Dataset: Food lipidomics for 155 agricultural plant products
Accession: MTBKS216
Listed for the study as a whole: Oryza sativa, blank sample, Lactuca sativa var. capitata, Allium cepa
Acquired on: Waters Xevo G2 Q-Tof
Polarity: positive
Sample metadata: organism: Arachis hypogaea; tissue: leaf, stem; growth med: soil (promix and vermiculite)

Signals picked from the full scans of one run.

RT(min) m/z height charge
0.23 381.080 2.3e3 -
0.26 261.159 8.0e4 1
0.26 202.086 5.7e4 1
0.26 285.101 7.3e3 -
0.26 335.110 4.1e3 -
0.26 104.108 3.0e3 -
0.28 146.082 1.0e4 1
0.28 291.048 7.0e3 -
0.28 247.143 5.6e3 1
0.28 118.087 2.2e3 -
0.29 142.050 3.3e3 -
0.29 389.159 3.0e3 -
0.31 461.177 8.6e3 1
0.31 457.222 5.0e3 -
0.31 165.102 3.1e3 1
0.31 327.207 2.6e3 -
0.31 295.099 2.3e3 -
0.32 202.122 9.2e3 1
0.32 159.077 3.5e3 -
0.32 197.118 2.1e3 -
0.32 257.137 2.0e3 -
0.34 440.247 1.1e4 -
0.34 287.091 5.1e3 1
0.34 285.075 4.5e3 -
0.34 466.263 2.5e3 -
0.36 299.091 5.5e3 1
0.38 217.050 3.5e3 1
0.39 301.106 1.1e5 1
0.39 269.080 6.0e4 1
0.39 273.110 2.0e3 -
0.41 271.094 7.0e3 1
0.41 315.086 5.1e3 -
0.44 283.180 2.7e3 -
0.49 317.100 3.4e3 -
0.53 193.122 2.9e4 1
0.53 147.117 2.1e3 -
0.63 225.196 4.9e3 1
0.68 213.149 4.5e3 -
0.73 195.138 2.1e3 -
0.73 181.123 2.4e3 -
0.75 227.064 5.1e3 -
0.78 269.200 9.7e3 1
0.80 268.191 1.7e4 -
0.81 267.185 3.5e4 -
0.87 293.211 7.2e3 1
0.89 227.165 3.6e3 1
0.89 275.201 2.1e3 -
0.90 324.235 4.4e3 1
0.94 452.321 1.8e4 -
0.98 435.295 2.5e3 -
0.99 453.326 4.6e3 1
1.19 277.216 5.3e3 -
1.21 275.200 3.0e3 -
1.23 309.118 1.0e4 -
1.26 161.063 3.0e3 -
1.27 310.122 2.0e3 -
1.28 105.001 3.0e3 -
1.28 316.283 2.9e3 1
1.28 149.024 5.4e3 -
1.28 279.159 2.2e3 1
1.33 281.164 1.8e4 1
1.47 277.216 3.3e3 -
1.48 295.226 2.4e3 1
1.49 279.232 2.7e3 -
1.51 353.268 1.4e4 1
1.51 537.302 4.5e3 1
1.51 318.299 4.1e3 1
1.51 409.271 3.9e3 -
1.52 532.347 7.0e3 -
1.52 497.309 4.2e3 -
1.53 546.362 2.9e3 1
1.70 520.339 6.3e3 -
1.72 409.274 2.0e3 -
1.74 618.426 2.1e3 -
1.78 274.160 5.2e3 1
1.79 518.337 2.4e3 -
1.80 487.297 6.3e3 1
1.80 546.359 3.0e3 -
1.80 545.355 2.7e3 -
1.80 355.284 2.5e3 1
1.81 504.323 1.3e4 1
1.81 545.348 3.0e3 -
1.81 534.366 2.2e3 1
1.83 228.232 7.2e3 1
1.90 497.344 3.0e3 -
1.92 354.270 2.0e3 -
1.93 496.339 1.1e4 -
1.93 454.292 2.3e3 1
1.98 353.267 6.3e4 1
1.98 261.221 2.0e4 1
1.98 375.252 1.5e4 1
1.98 335.258 6.0e3 -
1.98 243.210 5.6e3 1
1.98 393.276 3.0e3 1
1.98 274.157 2.8e3 -
1.98 904.529 2.3e3 -
2.00 370.295 1.3e4 1
2.04 619.434 6.4e3 1
2.04 618.428 6.0e3 -
2.05 960.786 7.8e3 -
2.05 1280.053 4.6e3 3
2.05 961.290 4.4e3 -
2.05 961.542 2.9e3 -
2.06 960.537 8.4e3 2
2.06 960.280 3.9e3 -
2.10 285.220 2.8e3 -
2.17 566.381 1.6e5 1
2.18 956.786 1.8e4 -
2.18 1274.719 1.3e4 3
2.18 956.537 1.2e4 2
2.18 957.290 9.8e3 -
2.18 956.287 6.1e3 -
2.18 383.317 4.5e3 -
2.23 742.472 4.7e4 1
2.23 747.429 1.1e4 1
2.23 545.385 6.1e3 -
2.25 704.486 3.2e3 1
2.28 355.284 3.0e4 -
2.28 263.237 3.0e4 1
2.28 315.252 2.8e4 -
2.28 337.272 1.7e4 1
2.28 245.226 1.3e4 -
2.28 372.311 1.1e4 -
2.28 377.267 1.1e4 -
2.34 726.477 1.3e4 1
2.34 731.435 6.0e3 -
2.34 529.388 2.5e3 -
2.34 800.508 2.4e3 -
2.36 256.263 5.2e4 1
2.37 702.468 3.2e3 1
2.41 826.522 4.0e3 1
2.42 784.475 6.7e3 1
2.42 524.370 3.9e3 1
2.42 826.534 2.9e3 1
2.44 1155.986 6.4e3 3
2.44 680.485 5.1e3 1
2.47 638.438 7.7e3 -
2.47 790.523 4.4e3 1
2.47 639.430 2.3e3 1
2.49 331.284 1.2e4 -
2.49 313.273 1.0e4 -
2.51 696.483 3.6e3 -
2.51 749.480 3.0e3 -
2.54 583.414 3.7e4 1
2.54 678.472 5.4e3 1
2.56 601.423 1.2e5 1
2.56 600.416 7.3e4 -
2.56 565.404 1.3e4 -
2.56 566.400 8.2e3 -
2.56 599.408 5.1e3 -
2.56 181.123 4.2e3 -
2.58 636.423 4.0e3 1
2.58 617.423 2.9e3 -
2.58 618.422 2.0e3 -
2.59 415.299 2.3e3 1
2.61 828.536 1.0e4 1
2.63 786.492 1.6e4 1
2.63 1081.237 3.0e3 -
2.63 824.551 2.8e3 1
2.63 1081.565 2.5e3 -
2.63 829.559 2.2e3 -
2.65 282.222 4.2e4 1
2.65 1019.060 2.3e3 -
2.71 601.425 3.3e5 1
2.71 228.196 4.8e3 -
2.71 566.406 2.3e3 -
2.72 491.354 2.7e3 -
2.77 804.540 1.7e4 1
2.79 284.294 6.1e4 1
2.79 762.491 4.0e4 1
2.83 1075.235 4.5e3 3
2.89 567.417 2.7e3 -
2.93 310.308 3.4e3 -
2.94 818.554 3.0e3 1
2.94 829.501 2.7e3 1
2.95 824.553 1.3e4 1
2.95 776.509 7.0e3 1
2.96 773.521 6.9e3 1
2.96 611.468 6.7e3 1
2.96 808.558 6.1e3 1
2.96 359.314 5.8e3 -
2.96 813.515 4.3e3 1
2.96 341.303 2.9e3 1
2.96 379.260 2.8e3 -
2.98 806.545 8.1e3 1
2.98 789.517 4.5e3 -
2.98 811.500 2.7e3 1
2.98 790.538 2.3e3 1
3.02 477.395 2.3e3 1
3.03 601.424 6.8e4 1
3.03 600.418 4.5e4 -
3.06 851.605 2.2e3 1
3.08 434.804 2.8e3 2
3.11 391.283 8.2e4 1
3.11 149.023 2.6e4 1
3.11 585.429 1.7e4 1
3.11 167.034 1.2e4 -
3.11 584.422 1.2e4 -
3.11 279.159 1.1e4 1
3.11 209.080 4.2e3 -
